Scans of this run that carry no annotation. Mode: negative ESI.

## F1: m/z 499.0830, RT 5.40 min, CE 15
ProductMz Abundance
107.0129  34
200.0107  18
207.1378  34
216.0412  17
225.0915  20
236.0110  21
254.1555  24
261.1277  22
271.0610  17
275.1122  18
280.2445  16
280.9440  15
301.0672  38
308.0303  29
323.0508  100
372.0279  15
430.2223  25
431.1932  17
453.1747  22
456.0831  15
461.9436  19
499.0794  60

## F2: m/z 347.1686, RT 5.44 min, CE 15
ProductMz Abundance
85.9882   64
112.9836  21
136.9235  23
148.0446  24
183.0450  16
183.1336  32
216.8447  19
239.0578  47
246.0901  19
304.8523  18
347.1685  100

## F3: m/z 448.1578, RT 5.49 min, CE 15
ProductMz Abundance
146.0380  5
159.0454  20
160.0476  3
187.0409  7
271.1898  4
272.1286  100
273.1308  16
274.1362  7
448.1543  4

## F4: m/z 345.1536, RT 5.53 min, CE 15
ProductMz Abundance
53.0583   48
85.0284   100
85.0316   21
113.0239  39
171.1395  37
179.0299  41
210.0354  68
213.0904  27
214.8551  29
222.0821  41
268.8379  56
302.1868  35
345.1552  39

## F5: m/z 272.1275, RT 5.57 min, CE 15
ProductMz Abundance
54.9621   27
92.0504   37
97.0630   44
99.0799   12
127.1160  19
134.0360  18
135.0430  13
137.0972  16
139.1135  18
159.0454  49
189.0617  41
190.1772  39
202.0658  22
203.1280  20
208.8561  16
208.8723  33
211.1529  34
243.0988  15
272.1287  100

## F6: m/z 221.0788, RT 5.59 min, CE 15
ProductMz Abundance
146.8914  100

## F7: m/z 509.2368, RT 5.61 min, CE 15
ProductMz Abundance
85.0318   6
113.0242  5
113.0556  5
148.0544  4
163.0881  4
188.9594  4
212.0052  4
227.2527  4
232.1048  6
243.1567  6
287.3419  4
294.8464  4
299.7738  8
307.0421  4
333.2058  100
334.2070  26
335.2150  8
339.7174  4
345.0354  6
363.2897  7
453.1754  7
467.7858  4

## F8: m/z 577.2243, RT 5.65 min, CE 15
ProductMz Abundance
113.0222  35
164.9271  37
175.0265  48
202.7656  32
204.9284  60
242.0290  48
243.0298  65
282.8562  44
299.9728  26
312.0652  65
322.8952  42
329.8684  46
333.2000  32
333.2096  30
334.1294  28
334.2090  74
353.7523  26
385.9742  48
396.9733  26
427.0499  35
497.2353  28
577.2249  100

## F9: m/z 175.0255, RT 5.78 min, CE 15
ProductMz Abundance
118.9671  100

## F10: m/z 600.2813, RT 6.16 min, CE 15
ProductMz Abundance
96.9599   10
600.2807  100

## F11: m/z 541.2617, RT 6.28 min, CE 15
ProductMz Abundance
85.0301   1
113.0242  2
275.2007  2
335.2218  2
336.2241  1
365.2333  1
541.2619  100

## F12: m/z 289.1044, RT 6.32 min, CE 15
ProductMz Abundance
70.9990   51
79.9550   93
109.0039  49
133.0663  42
133.1018  56
135.0811  67
139.9921  37
141.9326  44
151.0053  84
163.1165  37
189.0949  100
191.0848  53
194.0589  49
197.0555  77
197.0596  23
198.9332  77
209.0809  81
212.0682  53
220.9617  37
225.8714  95
245.8606  56

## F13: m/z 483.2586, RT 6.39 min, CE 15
ProductMz Abundance
113.0242  8
147.0813  40
159.0993  7
163.0747  5
213.0894  10
227.0377  34
228.0418  5
241.8085  4
257.0771  5
260.1019  5
263.0349  4
290.2255  5
295.1626  5
301.1289  6
309.1304  5
309.2054  4
311.0871  5
323.1067  4
339.1765  6
424.7231  5
441.2082  5
483.2574  100

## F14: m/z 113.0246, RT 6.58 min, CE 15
ProductMz Abundance
74.5892   100

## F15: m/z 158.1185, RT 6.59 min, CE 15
ProductMz Abundance
113.0973  100

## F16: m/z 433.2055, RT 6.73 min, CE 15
ProductMz Abundance
129.0169  56
145.1008  52
163.9717  44
167.0366  38
170.9603  62
189.0913  42
205.1210  62
225.8347  65
238.0897  46
241.1285  46
255.0505  56
256.1978  58
260.0304  50
269.0634  54
277.1432  42
295.1202  40
308.3492  52
318.8635  65
368.1108  52
393.1571  67
424.1998  50
433.2020  100

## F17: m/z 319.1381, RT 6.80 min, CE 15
ProductMz Abundance
96.9593   31
121.0282  40
133.0673  100
143.1040  44
154.9699  42
168.9567  29
199.1152  75
209.8654  50
231.0654  50
231.0994  31
240.0716  71
243.1316  31
259.1826  48
275.0295  29

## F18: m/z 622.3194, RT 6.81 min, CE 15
ProductMz Abundance
113.0236  80
113.0274  99
165.0895  56
239.0752  85
279.0658  54
297.1310  50
317.1218  52
349.2057  60
373.8133  50
393.2890  96
427.2896  50
452.0372  58
457.1258  69
459.3063  54
461.2189  60
485.2349  52
512.7543  67
526.2294  63
541.1844  100
558.1306  56
578.2811  54
622.3115  67

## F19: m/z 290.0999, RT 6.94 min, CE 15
ProductMz Abundance
96.9611   32
108.0451  43
112.9534  32
124.0079  100
145.0324  70
157.0650  34
166.0936  38
166.1411  36
181.0334  57
181.1600  55
196.0519  45
196.0577  73
208.8627  92
212.0860  62
217.0940  32
223.1692  53
227.8573  47
234.0517  62
248.7272  79
278.2883  47

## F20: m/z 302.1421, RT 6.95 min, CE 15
ProductMz Abundance
113.0214  17
121.0658  13
124.0061  10
126.0030  10
140.9454  7
175.1206  16
176.0067  11
183.0451  11
201.0569  16
207.0499  9
219.1402  10
223.0770  8
228.1020  7
233.1185  18
234.1245  6
243.0552  6
275.9807  10
283.0913  8
284.1972  13
302.1420  100

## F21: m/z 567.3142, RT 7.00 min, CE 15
ProductMz Abundance
129.0173  5
189.9721  17
191.9718  3
275.0229  3
292.1499  3
317.2088  4
341.1970  5
353.7554  3
371.2569  3
382.7254  3
383.1611  12
433.2909  5
445.1847  3
466.8190  4
503.2750  3
505.3124  11
506.3086  3
511.2868  12
513.8391  4
523.2829  3
524.0071  3
567.3164  100

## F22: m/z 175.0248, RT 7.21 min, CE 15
ProductMz Abundance
52.8309   40
148.0191  100
163.8197  81

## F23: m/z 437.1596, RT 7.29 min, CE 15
ProductMz Abundance
71.0153   60
85.0293   46
89.0075   29
96.9619   90
157.0155  100
193.0365  42
200.0605  52
216.0905  50
244.8816  46
263.0789  33
263.0861  35
265.0786  40
265.1752  71
351.1596  73
358.2616  42
369.1642  67
369.1712  90
373.1926  31
391.2463  50
393.0619  56
408.1928  33

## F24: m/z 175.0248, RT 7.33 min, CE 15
ProductMz Abundance
93.0358   100

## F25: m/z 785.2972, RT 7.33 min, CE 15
ProductMz Abundance
77.9373   43
103.0064  41
112.9998  100
131.0354  72
175.0254  52
263.1229  57
328.9443  41
352.2048  61
415.2391  69
430.9137  38
441.2033  48
446.2903  44
469.0360  59
514.2629  34
514.2820  57
515.2846  57
581.2669  36
635.0971  36
700.1561  38
718.2350  59
734.9859  38
758.2100  38

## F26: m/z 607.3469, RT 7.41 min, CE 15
ProductMz Abundance
102.9551  38
152.9964  23
183.8914  39
255.0527  100
303.1784  29
318.9939  68
332.9576  21
349.8249  73
356.9917  40
357.2271  24
366.2171  47
401.3089  23
405.1000  31
432.2443  36
456.2435  49
506.6008  32
523.8440  33
531.0792  21
538.1429  28
541.3096  36
564.2581  39
565.1722  24

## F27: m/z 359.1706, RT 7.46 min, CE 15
ProductMz Abundance
85.0300   97
99.0077   57
104.9590  51
183.1427  39
183.2319  63
199.0251  35
217.0518  49
231.1356  57
232.8332  55
235.1680  96
251.1437  55
270.8583  100
288.0740  59
300.7672  90
317.1729  61
319.0940  47

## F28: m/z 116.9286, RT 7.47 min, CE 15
ProductMz Abundance
99.9245   64
100.1258  54
100.9245  100
116.9295  54

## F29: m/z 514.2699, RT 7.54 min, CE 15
ProductMz Abundance
74.0254   4
96.9599   6
339.1887  3
341.2663  4
389.3231  5
432.3110  31
433.3152  100
434.3155  37
446.2855  4
469.2772  5
514.2659  55

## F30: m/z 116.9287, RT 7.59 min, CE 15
ProductMz Abundance
71.1599   34
75.7549   32
79.8512   18
99.9255   100
99.9293   55
106.2801  22
116.9273  17

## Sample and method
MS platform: Waters SYNAPT G2-S
